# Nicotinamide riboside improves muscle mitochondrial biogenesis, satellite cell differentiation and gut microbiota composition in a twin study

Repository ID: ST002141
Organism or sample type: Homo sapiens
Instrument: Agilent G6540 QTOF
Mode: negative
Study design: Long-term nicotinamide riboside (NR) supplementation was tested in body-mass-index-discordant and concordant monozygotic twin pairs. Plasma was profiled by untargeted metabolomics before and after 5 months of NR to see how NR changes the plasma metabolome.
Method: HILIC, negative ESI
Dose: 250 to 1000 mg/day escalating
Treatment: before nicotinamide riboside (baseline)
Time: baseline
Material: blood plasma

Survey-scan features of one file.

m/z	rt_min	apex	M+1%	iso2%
460.995	2.20	9.1e2	-	-
636.998	2.20	8.5e2	-	-
366.996	2.20	8.4e2	-	-
589.003	2.20	8.4e2	-	-
250.994	2.20	8.3e2	-	-
554.999	2.21	1.0e3	-	-
724.999	2.21	9.8e2	-	-
590.997	2.21	8.6e2	-	-
693.006	2.21	8.0e2	-	-
522.997	2.22	1.1e3	-	-
388.993	2.22	1.1e3	-	-
657.000	2.22	1.0e3	-	-
338.993	2.22	1.0e3	-	-
446.994	2.22	9.7e2	-	-
783.006	2.22	9.1e2	-	-
462.992	2.22	9.0e2	-	-
866.992	2.22	8.8e2	-	-
478.995	2.23	1.1e3	-	-
468.990	2.23	1.1e3	-	-
298.996	2.23	9.8e2	-	-
749.002	2.23	9.5e2	-	-
423.002	2.23	9.2e2	-	-
618.998	2.23	9.1e2	-	-
699.006	2.23	8.7e2	-	-
310.995	2.23	8.5e2	-	-
364.993	2.23	8.4e2	-	-
274.994	2.23	8.3e2	-	-
819.000	2.23	8.1e2	-	-
226.995	2.24	1.2e3	-	-
568.999	2.24	1.1e3	-	-
444.997	2.24	8.0e2	-	-
608.995	2.24	8.0e2	-	-
821.000	2.24	7.9e2	-	-
344.983	2.25	1.0e3	-	-
536.999	2.25	1.0e3	-	-
452.992	2.25	9.1e2	-	-
544.999	2.25	8.6e2	-	-
623.000	2.25	8.2e2	-	-
344.987	2.26	1.1e3	-	-
795.008	2.26	8.9e2	-	-
